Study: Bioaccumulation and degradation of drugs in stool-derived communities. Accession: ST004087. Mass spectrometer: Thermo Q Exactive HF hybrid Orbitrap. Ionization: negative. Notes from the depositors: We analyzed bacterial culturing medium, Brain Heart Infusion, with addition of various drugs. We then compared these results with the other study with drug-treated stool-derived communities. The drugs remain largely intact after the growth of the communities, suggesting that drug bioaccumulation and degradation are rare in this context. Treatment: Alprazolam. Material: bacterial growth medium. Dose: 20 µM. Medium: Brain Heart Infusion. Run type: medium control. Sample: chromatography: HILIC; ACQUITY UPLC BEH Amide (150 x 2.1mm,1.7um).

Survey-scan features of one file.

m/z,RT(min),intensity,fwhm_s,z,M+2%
287.086,1.06,3.1e5,5,-,-
392.177,1.06,2.0e5,3,-,-
152.035,1.06,5.5e5,5,-,-
390.180,1.06,5.4e5,5,-,-
329.191,1.06,5.1e5,8,-,-
449.204,1.06,2.8e5,3,-,-
343.151,1.07,1.3e6,8,1,-
425.241,1.07,1.2e6,10,-,-
341.088,1.07,3.8e5,8,-,-
214.072,1.07,1.7e5,8,-,-
130.084,1.07,1.6e5,3,-,-
226.072,1.08,9.8e5,7,-,-
128.931,1.08,7.4e5,7,-,-
231.012,1.08,5.6e5,8,-,-
274.120,1.08,4.6e5,5,-,-
365.096,1.08,3.4e5,4,-,-
283.130,1.08,2.6e5,10,-,-
233.067,1.08,1.7e5,3,-,-
233.084,1.08,1.7e5,4,-,-
399.189,1.08,9.6e5,4,1,-
123.027,1.08,3.7e5,7,-,-
187.941,1.08,3.5e5,8,-,-
580.299,1.08,2.4e5,3,-,-
226.995,1.08,2.4e5,5,-,-
453.163,1.08,2.4e5,2,-,-
261.065,1.08,2.2e5,4,-,-
356.048,1.08,2.0e5,7,-,-
137.035,1.08,1.8e5,3,-,-
205.029,1.08,1.3e5,4,-,-
280.053,1.08,1.3e5,4,-,-
501.200,1.09,6.8e5,4,1,-
273.073,1.09,4.9e5,4,-,-
466.231,1.09,3.6e5,3,-,-
397.033,1.09,2.9e5,6,-,-
291.008,1.10,2.7e5,6,-,-
473.166,1.10,2.7e5,3,-,-
232.932,1.10,1.8e5,5,-,-
276.055,1.10,1.6e5,4,-,-
146.027,1.10,1.6e5,6,-,-
147.033,1.10,1.5e5,4,-,-
433.176,1.10,1.4e5,4,-,-
205.009,1.10,1.4e5,10,-,-
130.089,1.10,1.3e5,4,-,-
321.018,1.10,1.3e5,7,-,-
212.104,1.11,6.8e5,6,-,-
226.085,1.11,6.0e5,4,-,-
165.066,1.11,4.7e5,4,-,-
259.001,1.11,3.2e5,5,-,-
209.004,1.11,2.9e5,16,-,-
535.187,1.11,1.7e5,3,-,-
355.020,1.11,1.5e5,27,-,-
438.200,1.11,1.5e5,5,-,-
253.031,1.11,1.4e5,2,-,-
257.006,1.11,1.4e5,10,-,-
285.001,1.11,1.3e5,5,-,-
192.066,1.11,1.3e5,9,-,-
181.098,1.11,6.7e5,4,-,-
470.172,1.11,4.7e5,4,-,-
325.013,1.11,3.5e5,6,-,-
426.244,1.11,3.2e5,9,-,-
315.120,1.11,3.0e5,4,-,-
293.076,1.11,2.9e5,5,-,-
153.066,1.11,2.5e5,4,-,-
128.996,1.11,2.4e5,43,-,-
566.283,1.11,2.4e5,3,-,-
323.014,1.11,1.9e5,11,-,-
243.045,1.11,1.7e5,2,-,-
255.135,1.11,1.4e5,7,-,-
154.980,1.12,3.0e5,12,-,-
520.163,1.12,2.0e5,3,-,-
295.052,1.12,1.8e5,5,-,-
179.038,1.13,3.1e5,11,-,-
320.099,1.13,2.3e5,7,-,-
111.008,1.13,1.6e5,3,-,-
475.181,1.13,1.6e5,4,-,-
225.030,1.13,2.4e5,5,-,-
113.007,1.13,2.2e5,6,-,-
504.160,1.13,1.4e5,4,-,-
202.108,1.14,7.4e5,6,-,-
519.159,1.14,5.9e5,4,-,-
225.023,1.14,5.0e5,2,-,-
472.188,1.14,2.4e5,4,-,-
167.082,1.14,2.1e5,4,-,-
428.168,1.14,1.9e5,5,-,-
143.034,1.14,1.8e5,8,-,-
189.076,1.14,1.5e5,6,-,-
245.079,1.14,1.4e5,4,-,-
487.187,1.15,1.4e6,4,1,-
147.029,1.15,1.2e6,8,-,-
89.027,1.15,2.7e5,7,-,-
509.169,1.15,1.4e5,5,-,-
377.168,1.15,1.3e5,8,-,-
455.215,1.15,1.4e6,4,1,-
148.062,1.15,8.4e5,7,-,-
101.024,1.15,7.2e5,8,-,-
228.100,1.15,2.6e5,7,-,-
126.055,1.15,1.6e5,16,-,-
279.018,1.15,1.5e5,10,-,-
174.077,1.16,1.4e6,4,1,-
144.066,1.16,3.7e5,11,-,-
263.081,1.16,2.4e5,5,-,-
316.065,1.16,2.4e5,6,-,-
238.049,1.16,2.2e5,7,-,-
191.014,1.16,1.9e5,6,-,-
568.300,1.16,1.8e5,4,-,-
317.135,1.16,1.8e5,5,-,-
477.197,1.16,1.6e5,4,-,-
161.026,1.16,1.6e5,9,-,-
272.162,1.16,1.6e5,6,-,-
430.183,1.16,1.4e5,4,-,-
111.008,1.16,1.4e5,4,-,-
244.119,1.16,1.3e5,7,-,-
327.029,1.17,2.6e5,5,-,-
196.072,1.17,2.6e5,5,-,-
115.920,1.18,1.1e6,23,-,-
376.165,1.18,5.1e5,16,-,-
290.034,1.18,4.3e5,5,-,-
186.077,1.18,2.5e5,12,-,-
269.115,1.18,2.3e5,32,-,-
169.061,1.18,2.0e5,6,-,-
233.154,1.18,1.8e5,71,-,-
325.141,1.18,1.6e5,13,-,-
371.055,1.18,1.5e5,5,-,-
168.066,1.18,1.3e6,6,-,-
175.061,1.18,6.6e5,9,-,-
230.067,1.18,5.5e5,7,-,-
171.946,1.18,3.4e5,14,-,-
248.078,1.18,2.5e5,7,-,-
256.119,1.18,2.0e5,12,-,-
210.088,1.18,1.4e5,7,-,-
424.150,1.18,1.3e5,16,-,-
89.009,1.19,7.3e5,8,-,-
227.043,1.19,3.4e5,5,-,-
273.146,1.19,2.2e5,8,-,-
201.051,1.20,2.5e5,6,-,-
138.055,1.20,1.3e5,16,-,-
211.072,1.21,1.3e6,5,-,-
182.093,1.21,3.7e5,7,-,-
117.041,1.21,3.2e5,4,-,-
296.125,1.21,1.7e5,8,-,-
185.056,1.21,1.3e5,6,-,-
204.041,1.22,1.1e6,5,1,-
203.997,1.22,4.5e5,8,-,-
157.011,1.22,1.9e5,11,-,-
229.083,1.22,1.8e5,7,-,-
160.051,1.22,1.7e5,6,-,-
364.152,1.22,1.5e5,10,-,-
188.002,1.22,1.3e5,8,-,-
213.124,1.22,7.0e5,14,1,-
326.111,1.22,2.0e5,6,-,-
227.164,1.22,1.9e5,3,-,-
80.916,1.23,1.0e6,2,-,-
78.918,1.23,8.2e5,2,-,-
258.092,1.23,3.5e5,8,-,-
335.092,1.23,2.4e5,9,-,-
378.162,1.23,1.7e5,12,-,-
239.077,1.23,1.7e5,5,-,-
199.072,1.23,1.5e5,8,-,-
115.920,1.24,1.1e6,3,-,-
89.007,1.24,4.8e5,5,-,-
89.038,1.24,4.1e5,4,-,-
116.994,1.24,2.6e5,3,-,-
403.184,1.24,2.1e5,16,-,-
362.111,1.24,1.3e5,10,-,-
285.055,1.24,1.3e5,8,-,-
226.120,1.25,4.7e5,9,-,-
113.024,1.25,3.0e5,16,-,-
195.051,1.25,2.8e5,6,-,-
310.097,1.25,2.5e5,9,-,-
164.035,1.25,1.7e5,7,-,-
206.013,1.25,2.1e5,11,-,-
149.045,1.26,4.6e5,5,-,-
131.034,1.26,2.4e5,7,-,-
317.948,1.26,1.3e5,5,-,-
102.055,1.27,9.9e5,2,-,-
320.125,1.27,5.4e5,8,1,-
502.231,1.27,2.0e5,10,-,-
223.072,1.27,1.3e5,9,-,-
130.076,1.28,3.9e5,5,-,-
527.227,1.28,2.3e5,11,1,-
354.046,1.28,2.0e5,5,-,-
333.083,1.28,1.5e5,8,-,-
130.044,1.28,1.5e5,4,-,-
280.104,1.28,1.4e5,7,-,-
259.055,1.29,1.7e5,5,-,-
367.003,1.29,1.5e5,6,-,-
115.920,1.29,1.2e6,3,-,-
299.115,1.29,1.1e6,10,1,-
61.987,1.29,6.0e5,3,-,-
381.039,1.29,5.1e5,7,-,-
183.113,1.29,4.7e5,13,-,-
435.189,1.29,4.4e5,5,1,-
358.162,1.29,3.6e5,6,-,-
226.986,1.29,3.4e5,4,-,-
373.173,1.29,2.8e5,4,-,-
311.044,1.29,2.6e5,6,-,-
309.046,1.29,2.5e5,6,-,-
356.044,1.29,2.1e5,5,-,-
338.136,1.29,2.0e5,5,-,-
444.181,1.29,1.8e5,13,-,-
